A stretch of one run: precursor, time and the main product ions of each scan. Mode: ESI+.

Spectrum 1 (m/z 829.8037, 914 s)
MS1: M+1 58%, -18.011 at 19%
570.5508	100
571.5544	44
523.4750	33
524.4786	13
572.5584	11
569.5442	4
829.8084	4
811.7964	3
299.2591	3
812.8013	3

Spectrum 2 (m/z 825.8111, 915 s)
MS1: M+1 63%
570.5512	100
825.8107	74
523.4756	31
807.8007	18
808.8039	13
569.5447	10
487.4905	9
505.5006	7
811.7993	5
389.3445	5

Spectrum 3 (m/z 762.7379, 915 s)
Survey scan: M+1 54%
520.5124	100
521.5156	42
746.7803	18
747.7823	10
522.5189	8
762.7435	5
748.7874	3
534.5275	3
284.2966	3

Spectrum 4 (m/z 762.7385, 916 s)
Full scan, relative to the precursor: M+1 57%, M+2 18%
520.5125	100
521.5158	41
746.7795	9
522.5185	8
747.7828	6
762.7382	4
534.5275	2

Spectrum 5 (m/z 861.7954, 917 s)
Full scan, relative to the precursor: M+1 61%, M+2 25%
861.7960	100
826.8151	43
825.8105	33
827.8172	15
539.5264	12
538.5232	12
313.2750	7
800.7983	7
808.8060	6
299.2589	6

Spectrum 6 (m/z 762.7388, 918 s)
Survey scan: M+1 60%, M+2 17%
520.5123	100
521.5157	43
522.5188	8
746.7789	6
762.7393	4
747.7831	4
534.5266	3

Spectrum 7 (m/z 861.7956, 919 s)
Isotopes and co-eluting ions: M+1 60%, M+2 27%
861.7959	100
826.8141	45
825.8101	36
827.8178	18
539.5254	11
538.5234	10
800.8000	9
808.8044	7
299.2596	6
807.8011	6

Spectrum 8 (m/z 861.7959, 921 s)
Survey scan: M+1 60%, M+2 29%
861.7962	100
826.8147	53
825.8111	42
827.8164	21
539.5252	15
538.5220	14
578.5917	8
807.8001	7
800.7984	7
828.8231	6

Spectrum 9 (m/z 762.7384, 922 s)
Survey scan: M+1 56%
520.5123	100
521.5156	40
522.5192	8
762.7387	3
534.5281	3
746.7794	2

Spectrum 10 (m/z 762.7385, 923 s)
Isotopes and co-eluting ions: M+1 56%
520.5125	100
521.5155	41
522.5197	8
762.7380	5
534.5277	3
394.4071	3

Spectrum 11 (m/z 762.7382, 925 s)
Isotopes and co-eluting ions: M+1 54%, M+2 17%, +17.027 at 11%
520.5123	100
521.5151	40
522.5193	9
762.7383	4
394.4080	4
534.5269	3

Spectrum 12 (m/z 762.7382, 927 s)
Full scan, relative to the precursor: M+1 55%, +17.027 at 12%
520.5124	100
521.5155	41
522.5196	8
762.7370	5
394.4072	4
534.5284	4
412.4176	2

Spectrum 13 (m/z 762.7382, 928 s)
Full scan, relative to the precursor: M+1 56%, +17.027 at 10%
520.5119	100
521.5149	40
522.5198	9
762.7428	5
534.5288	4
394.4069	4

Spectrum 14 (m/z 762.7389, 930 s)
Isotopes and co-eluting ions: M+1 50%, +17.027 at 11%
520.5121	100
521.5152	39
762.7422	9
522.5192	7
394.4065	4
534.5287	3
245.2293	2
109.1018	2

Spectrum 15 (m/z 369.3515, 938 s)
161.1329	100
147.1171	85
135.1174	56
369.3533	52
149.1330	43
175.1484	40
105.0703	37
119.0860	35
133.1014	34
95.0854	29

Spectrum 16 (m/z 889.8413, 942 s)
854.8457	100
853.8411	76
855.8491	47
874.8694	16
836.8370	16
829.8342	16
828.8310	16
872.8825	14
856.8550	14
835.8308	12

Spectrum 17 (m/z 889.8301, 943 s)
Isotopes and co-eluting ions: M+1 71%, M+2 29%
889.8276	100
854.8459	9
853.8434	7
855.8503	4
874.8621	2
828.8313	2
634.6531	2
872.8844	1
875.8656	1
636.6305	1

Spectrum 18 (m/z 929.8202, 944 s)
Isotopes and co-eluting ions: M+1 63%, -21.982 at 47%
929.8207	100
853.8426	3
914.8945	2
854.8469	2
913.8862	2
650.6483	1
912.8793	1
855.8423	1
563.5241	1
915.9080	1

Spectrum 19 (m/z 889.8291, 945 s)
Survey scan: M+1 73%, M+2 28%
889.8276	100
854.8455	10
853.8424	7
855.8510	5
874.8640	2
634.6535	2
875.8695	2
828.8286	2
872.8769	2
606.6233	2

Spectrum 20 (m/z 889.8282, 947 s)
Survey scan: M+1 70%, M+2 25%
889.8271	100
854.8460	13
853.8417	10
855.8490	5
650.6489	4
874.8681	4
634.6537	3
872.8828	3
606.6224	3
421.3478	2

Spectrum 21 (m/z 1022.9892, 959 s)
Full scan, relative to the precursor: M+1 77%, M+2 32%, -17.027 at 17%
1022.9903	100
264.2707	22
1005.9806	17
1004.9762	15
520.5132	12
521.5182	8
1006.9855	7
762.7336	6
763.7401	5
992.9815	5

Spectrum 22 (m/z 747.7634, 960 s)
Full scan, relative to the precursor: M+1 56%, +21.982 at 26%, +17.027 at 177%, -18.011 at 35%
461.4756	100
111.1173	77
245.2265	68
281.2498	64
149.1317	61
95.0873	58
747.7550	57
729.7517	52
97.1021	50
463.4907	50

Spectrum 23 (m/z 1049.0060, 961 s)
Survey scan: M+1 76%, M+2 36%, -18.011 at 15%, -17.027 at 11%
1049.0068	100
1030.9945	15
1032.0044	14
292.3020	13
264.2705	7
1032.9946	6
1018.9984	4
1019.9973	3
280.3024	3
1034.0105	3

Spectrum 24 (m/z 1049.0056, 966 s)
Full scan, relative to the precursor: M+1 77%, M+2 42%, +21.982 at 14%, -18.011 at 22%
1049.0048	100
1030.9904	25
1031.9930	24
664.6261	16
1032.9966	15
665.6332	12
292.3001	10
264.2705	9
1019.0001	7
1034.0088	5

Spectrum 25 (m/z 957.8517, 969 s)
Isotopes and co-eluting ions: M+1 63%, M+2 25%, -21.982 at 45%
957.8520	100
942.9229	3
943.9301	2
940.9162	2
941.9202	2
881.8741	1
562.5252	1
882.8788	1
654.6068	1
392.3950	1

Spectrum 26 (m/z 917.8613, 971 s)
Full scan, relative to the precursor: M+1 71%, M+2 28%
917.8589	100
900.9126	6
902.8950	5
634.6561	5
882.8782	4
899.9035	4
901.9177	3
662.6863	3
881.8746	3
898.9006	3

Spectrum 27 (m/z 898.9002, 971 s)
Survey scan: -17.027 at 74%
898.8998	100
236.2387	73
881.8743	50
558.5663	36
530.5330	35
882.8765	34
264.2702	32
208.2074	27
559.5690	18
531.5351	14

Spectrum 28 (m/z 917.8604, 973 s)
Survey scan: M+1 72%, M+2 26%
917.8593	100
900.9145	9
634.6523	8
902.8953	7
899.9013	6
662.6853	5
901.9173	5
882.8749	4
635.6584	4
903.9002	4

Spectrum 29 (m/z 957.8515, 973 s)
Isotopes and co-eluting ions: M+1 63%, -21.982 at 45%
957.8519	100
942.9258	3
943.9234	3
881.8705	2
941.9240	2
940.9074	1
562.5247	1
369.3548	1
588.5746	1
678.6786	1

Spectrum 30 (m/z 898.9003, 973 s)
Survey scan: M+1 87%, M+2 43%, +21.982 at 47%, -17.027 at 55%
898.9014	100
236.2385	67
881.8741	34
558.5643	33
530.5335	32
208.2074	28
264.2700	28
882.8775	26
559.5680	16
531.5368	15

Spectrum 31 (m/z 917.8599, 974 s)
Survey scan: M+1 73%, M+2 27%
917.8587	100
634.6552	12
900.9153	11
902.9002	11
662.6870	9
901.9218	9
550.5592	7
899.9041	7
635.6546	5
636.6416	5

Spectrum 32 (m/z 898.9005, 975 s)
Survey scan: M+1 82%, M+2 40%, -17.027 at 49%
898.9025	100
236.2391	61
530.5333	38
881.8733	37
208.2070	36
558.5645	27
264.2704	24
882.8776	23
883.8861	16
559.5685	14

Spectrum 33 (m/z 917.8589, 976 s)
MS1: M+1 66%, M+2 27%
917.8590	100
900.9169	22
634.6533	17
662.6851	13
902.8969	12
901.9197	11
899.9066	11
550.5602	11
678.6809	8
578.5914	7

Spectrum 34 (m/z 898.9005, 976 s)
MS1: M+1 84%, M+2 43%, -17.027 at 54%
898.9013	100
236.2384	53
881.8744	43
208.2068	34
530.5326	32
882.8761	29
264.2695	25
558.5621	21
883.8843	14
531.5367	14

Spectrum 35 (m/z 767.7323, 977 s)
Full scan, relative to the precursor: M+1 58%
767.7329	100
503.4490	23
504.4517	7
491.4478	3
137.0594	2
265.1822	1
571.5118	1
349.2752	1
321.2428	1
251.1656	1

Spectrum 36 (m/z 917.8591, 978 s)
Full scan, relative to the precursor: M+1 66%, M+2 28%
917.8585	100
900.9153	21
634.6555	21
678.6814	19
901.9186	15
650.6502	13
550.5591	12
899.9028	12
902.8957	12
662.6863	11

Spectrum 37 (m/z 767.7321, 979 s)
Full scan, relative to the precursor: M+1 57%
767.7332	100
503.4491	24
504.4521	8
491.4482	3
137.0612	2
517.4676	2
543.4794	1
571.5096	1
585.5252	1
307.2272	1

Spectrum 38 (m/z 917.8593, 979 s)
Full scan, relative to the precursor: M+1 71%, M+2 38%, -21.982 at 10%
917.8575	100
678.6830	40
900.9111	29
650.6493	29
901.9127	24
634.6558	22
550.5582	20
882.8771	19
651.6541	19
899.9031	17

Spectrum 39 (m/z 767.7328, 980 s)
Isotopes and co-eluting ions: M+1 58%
767.7332	100
503.4493	23
504.4512	8
491.4503	4
137.0611	4
389.3444	2
492.4546	2
335.2614	2
753.7521	2
505.4539	2

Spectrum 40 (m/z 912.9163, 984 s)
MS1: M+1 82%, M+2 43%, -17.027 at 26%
912.9156	100
250.2548	60
236.2388	42
572.5786	23
544.5496	23
558.5637	16
264.2708	13
600.6110	12
251.2564	11
445.4051	11

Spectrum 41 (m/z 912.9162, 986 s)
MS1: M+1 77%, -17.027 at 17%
912.9159	100
250.2539	52
236.2386	35
544.5493	24
572.5817	23
558.5651	16
573.5829	12
264.2702	11
251.2576	11
545.5515	11

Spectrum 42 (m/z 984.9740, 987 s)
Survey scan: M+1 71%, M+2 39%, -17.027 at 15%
984.9742	100
250.2548	59
236.2391	26
616.6063	16
251.2576	14
970.9571	14
264.2711	13
648.6345	10
618.6199	8
617.6089	7

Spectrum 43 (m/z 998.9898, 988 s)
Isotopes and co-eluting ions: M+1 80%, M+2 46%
984.9738	100
998.9886	53
250.2541	30
236.2390	16
264.2698	16
616.6065	9
630.6220	9
618.6260	8
644.6374	6
590.5912	5

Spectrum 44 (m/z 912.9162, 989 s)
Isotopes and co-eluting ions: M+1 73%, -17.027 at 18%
912.9162	100
250.2547	55
236.2390	39
544.5486	24
572.5801	20
558.5663	14
264.2694	11
545.5573	10
573.5823	10
895.8953	9

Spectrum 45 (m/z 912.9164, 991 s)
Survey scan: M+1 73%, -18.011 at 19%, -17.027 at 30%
912.9154	100
250.2543	43
236.2392	36
544.5494	22
572.5798	21
558.5626	15
251.2577	13
545.5517	11
895.8839	9
208.2072	8

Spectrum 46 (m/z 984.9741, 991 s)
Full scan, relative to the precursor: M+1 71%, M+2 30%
984.9744	100
250.2545	67
970.9593	22
236.2383	20
616.6066	15
264.2702	11
618.6207	10
251.2572	8
648.6347	8
644.6382	7

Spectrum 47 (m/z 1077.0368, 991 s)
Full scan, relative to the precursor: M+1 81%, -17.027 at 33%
1077.0367	100
1060.0288	18
292.3013	17
1059.0291	15
1061.0327	9
264.2703	5
280.3015	4
1047.0283	4
1062.0320	3
1048.0283	3

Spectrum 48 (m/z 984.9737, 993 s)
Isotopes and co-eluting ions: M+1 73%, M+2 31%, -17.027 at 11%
984.9731	100
250.2550	48
970.9568	24
236.2386	21
264.2704	14
251.2586	12
616.6055	11
618.6206	11
648.6312	8
644.6413	8

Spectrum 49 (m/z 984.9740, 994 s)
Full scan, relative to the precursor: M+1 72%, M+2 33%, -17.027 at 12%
984.9726	100
250.2549	52
970.9561	35
236.2381	25
264.2705	15
616.6105	13
251.2576	9
648.6328	8
630.6257	8
618.6204	8

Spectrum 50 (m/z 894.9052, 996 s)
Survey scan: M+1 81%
894.9052	100
878.9104	15
879.9132	11
880.9124	3
877.8484	2
879.8552	1
631.5699	1
878.8437	1
877.8807	1
837.8121	1

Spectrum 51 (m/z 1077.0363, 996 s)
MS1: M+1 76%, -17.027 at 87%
1077.0367	100
1059.0244	16
1060.0247	13
292.3004	11
1061.0325	7
1062.9893	6
264.2703	5
665.6350	5
692.6552	4
664.6276	4

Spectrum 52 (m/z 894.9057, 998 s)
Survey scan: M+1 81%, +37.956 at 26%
894.9061	100
878.9097	20
879.9146	11
877.8450	3
879.8606	2
880.9252	2
878.8498	2
837.7978	1
417.3777	1
880.8917	1

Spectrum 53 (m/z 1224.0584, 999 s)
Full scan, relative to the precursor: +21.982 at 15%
1224.0601	100
929.7287	4
1207.0511	3
1206.0446	3
930.7309	3
1208.0612	2
177.0547	1
775.7680	1
957.7585	1
855.6741	1

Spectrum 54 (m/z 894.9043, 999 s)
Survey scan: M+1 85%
894.9058	100
878.9095	16
879.9127	10
880.9167	5
877.8445	4
837.8078	3
417.3731	2
403.3217	2
177.0564	2
879.8571	2

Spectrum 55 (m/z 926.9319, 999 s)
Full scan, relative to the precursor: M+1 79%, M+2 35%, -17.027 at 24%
926.9321	100
236.2387	62
558.5649	35
586.5968	26
264.2698	25
559.5679	16
250.2544	13
909.9026	12
587.5980	10
237.2421	10

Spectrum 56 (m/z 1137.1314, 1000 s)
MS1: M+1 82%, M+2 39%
1137.1311	100
768.7672	24
769.7687	15
1120.0240	11
264.2694	7
1065.0419	7
1122.0542	6
1121.0291	5
1123.1100	5
265.2790	4

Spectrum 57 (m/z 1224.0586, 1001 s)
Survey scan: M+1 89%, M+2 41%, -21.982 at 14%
1224.0581	100
1206.0476	4
929.7310	4
930.7364	3
1207.0563	2
1208.0619	2
912.7297	1
911.7190	1
957.7570	1
901.7079	1

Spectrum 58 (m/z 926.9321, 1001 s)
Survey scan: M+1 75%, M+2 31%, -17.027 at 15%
926.9326	100
236.2387	62
558.5654	40
264.2700	27
586.5966	24
559.5677	19
250.2556	15
237.2417	12
587.5993	10
909.9091	8

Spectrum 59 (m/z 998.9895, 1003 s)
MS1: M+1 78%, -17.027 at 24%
998.9908	100
264.2706	38
236.2384	29
250.2549	21
630.6229	15
604.6056	11
631.6282	10
984.9732	10
632.6395	7
265.2721	7

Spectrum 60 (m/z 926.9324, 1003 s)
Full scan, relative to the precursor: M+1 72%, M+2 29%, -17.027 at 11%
926.9325	100
236.2388	59
558.5644	42
264.2701	27
586.5964	25
559.5676	20
250.2543	15
587.5988	13
237.2423	11
909.9014	7

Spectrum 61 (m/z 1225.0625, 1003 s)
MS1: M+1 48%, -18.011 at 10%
1225.0631	100
930.7360	4
1208.0664	4
1207.0460	3
1210.0239	2
931.7419	2
929.7232	2
165.0920	1
1206.0624	1
1210.2086	1

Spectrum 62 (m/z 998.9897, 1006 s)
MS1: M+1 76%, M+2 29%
998.9894	100
264.2698	33
236.2386	33
250.2549	18
630.6219	16
604.6063	10
984.9790	10
265.2736	8
631.6258	8
632.6365	7

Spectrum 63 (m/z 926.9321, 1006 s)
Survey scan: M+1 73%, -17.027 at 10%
926.9323	100
236.2385	65
558.5642	44
264.2701	29
586.5959	25
559.5674	21
250.2541	13
587.6002	13
237.2415	12
909.9081	8

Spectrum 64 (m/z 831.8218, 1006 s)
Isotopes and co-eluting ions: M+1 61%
831.8211	100
603.5741	1
799.7975	1
97.1008	1
95.0846	1
111.1166	1
490.5088	1
85.1005	1
184.0751	1
109.1009	1

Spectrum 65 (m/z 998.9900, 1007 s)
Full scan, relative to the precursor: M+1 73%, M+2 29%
998.9896	100
264.2699	40
236.2384	36
630.6223	20
250.2542	18
984.9752	13
604.6092	11
631.6270	11
265.2742	9
632.6359	8

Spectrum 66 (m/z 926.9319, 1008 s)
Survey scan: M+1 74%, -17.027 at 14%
926.9334	100
236.2390	54
558.5643	41
264.2696	27
586.5956	22
559.5677	19
250.2547	14
237.2424	11
587.5984	10
909.9043	7

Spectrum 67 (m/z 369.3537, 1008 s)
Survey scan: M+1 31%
161.1328	100
147.1173	97
135.1172	86
149.1335	72
175.1479	68
105.0703	67
369.3558	55
163.1481	48
133.1006	47
215.1797	46

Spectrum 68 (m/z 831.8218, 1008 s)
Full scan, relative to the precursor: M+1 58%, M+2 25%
831.8211	100
799.8018	2
95.0854	1
123.1169	1
97.1014	1
111.1173	1
109.1012	1
800.7994	1
816.8216	1
137.1328	1

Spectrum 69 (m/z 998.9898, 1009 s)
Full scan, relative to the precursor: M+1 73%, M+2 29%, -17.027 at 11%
998.9904	100
264.2705	40
236.2386	31
984.9729	23
250.2547	21
630.6227	19
604.6069	8
631.6272	8
265.2734	7
632.6372	5

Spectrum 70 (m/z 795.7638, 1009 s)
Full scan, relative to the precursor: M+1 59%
795.7631	100
531.4800	16
532.4837	7
519.4792	3
137.0601	2
533.4887	2
545.4937	2
349.2806	1
417.3761	1
293.2134	1

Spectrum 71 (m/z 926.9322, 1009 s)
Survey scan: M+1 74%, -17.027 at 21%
926.9330	100
236.2386	52
558.5654	46
264.2694	28
586.5962	23
559.5668	19
250.2536	11
587.5987	11
909.9043	8
237.2429	8

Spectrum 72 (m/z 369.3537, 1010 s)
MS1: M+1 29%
147.1169	100
161.1331	79
149.1321	54
119.0855	51
369.3558	51
189.1654	44
215.1805	40
133.1016	38
109.1010	33
135.1169	32

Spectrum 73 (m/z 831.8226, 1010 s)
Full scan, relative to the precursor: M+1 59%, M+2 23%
831.8218	100
97.1015	1
95.0861	1
800.8018	1
799.7972	1
109.1025	1
137.1329	1
123.1185	1
111.1168	1
490.5076	1

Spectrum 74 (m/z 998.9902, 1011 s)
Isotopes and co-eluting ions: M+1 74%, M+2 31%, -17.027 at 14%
998.9890	100
264.2698	35
984.9739	35
236.2389	32
250.2544	24
630.6234	20
604.6079	11
616.6119	9
631.6304	8
265.2734	7

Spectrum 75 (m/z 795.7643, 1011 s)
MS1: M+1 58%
795.7640	100
531.4800	17
532.4837	7
519.4812	3
137.0603	1
417.3748	1
599.5472	1
520.4829	1
307.2300	1
533.4884	1

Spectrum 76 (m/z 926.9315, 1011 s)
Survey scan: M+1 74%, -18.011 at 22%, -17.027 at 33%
926.9334	100
236.2385	47
558.5637	33
559.5661	28
264.2694	23
586.5965	17
909.9091	17
587.6008	12
250.2551	12
237.2421	8

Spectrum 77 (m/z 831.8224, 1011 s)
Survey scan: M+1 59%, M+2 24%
831.8213	100
799.7934	2
97.1012	1
490.5127	1
123.1162	1
95.0859	1
815.8114	1
800.7966	1
109.1019	1
816.8220	1

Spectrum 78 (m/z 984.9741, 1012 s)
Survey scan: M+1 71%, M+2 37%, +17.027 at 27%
984.9738	100
616.6054	37
250.2547	33
617.6121	17
292.2643	17
644.6406	12
236.2390	9
971.9388	8
970.9581	7
264.2714	6

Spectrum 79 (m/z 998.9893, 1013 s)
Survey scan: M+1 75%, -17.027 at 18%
998.9898	100
984.9753	62
264.2709	34
236.2390	21
616.6068	16
250.2540	15
630.6207	13
644.6440	11
604.6058	10
631.6264	10

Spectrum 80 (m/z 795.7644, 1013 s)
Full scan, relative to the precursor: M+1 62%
795.7642	100
531.4811	17
532.4830	6
519.4806	3
533.4859	1
137.0600	1
545.4994	1
417.3756	1
520.4831	1
613.5577	1

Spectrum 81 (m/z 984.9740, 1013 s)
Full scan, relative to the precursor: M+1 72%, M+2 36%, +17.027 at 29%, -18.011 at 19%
984.9750	100
616.6071	35
250.2544	22
617.6098	21
644.6402	15
292.2645	15
970.9656	10
561.4947	8
264.2720	8
630.6294	7

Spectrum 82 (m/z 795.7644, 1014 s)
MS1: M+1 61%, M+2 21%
795.7645	100
531.4802	16
532.4851	8
519.4816	4
137.0603	2
417.3756	1
520.4845	1
389.3428	1
533.4888	1
571.5147	1

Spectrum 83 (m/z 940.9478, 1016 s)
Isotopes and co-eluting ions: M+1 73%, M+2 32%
940.9475	100
250.2545	63
600.6122	30
572.5801	30
236.2383	25
573.5823	15
601.6163	13
264.2704	13
251.2577	12
586.5961	10

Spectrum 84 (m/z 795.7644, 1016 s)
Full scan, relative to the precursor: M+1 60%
795.7647	100
531.4799	15
532.4835	8
519.4823	3
137.0600	3
533.4896	2
389.3452	2
293.2127	1
321.2429	1
520.4878	1

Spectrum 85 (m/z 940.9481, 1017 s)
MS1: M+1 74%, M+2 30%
940.9473	100
250.2545	64
572.5811	31
600.6113	27
236.2390	19
573.5837	15
264.2697	15
601.6155	14
251.2571	11
586.5963	11

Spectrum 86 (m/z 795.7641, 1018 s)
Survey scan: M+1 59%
795.7645	100
531.4798	16
532.4855	7
137.0592	4
417.3776	2
519.4796	2
389.3433	2
613.5633	1
520.4827	1
279.1998	1

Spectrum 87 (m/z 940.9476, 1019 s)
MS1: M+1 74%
940.9474	100
250.2545	62
572.5801	35
600.6121	27
236.2385	22
264.2700	15
573.5829	14
251.2581	12
601.6146	12
586.5957	11

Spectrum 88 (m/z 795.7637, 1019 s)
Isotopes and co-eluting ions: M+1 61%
795.7639	100
531.4817	18
532.4824	8
137.0599	6
389.3443	6
417.3743	3
519.4788	3
197.0815	2
599.5449	2
279.1965	1

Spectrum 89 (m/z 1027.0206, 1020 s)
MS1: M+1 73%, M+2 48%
1013.0054	100
1027.0197	75
250.2537	30
264.2703	28
618.6228	15
292.3014	10
644.6359	9
658.6564	8
659.6584	6
632.6347	5

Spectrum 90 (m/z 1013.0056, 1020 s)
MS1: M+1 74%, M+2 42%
1013.0054	100
250.2543	47
264.2711	19
644.6390	17
648.6325	16
998.9902	15
618.6255	12
251.2578	11
645.6409	8
559.4769	4
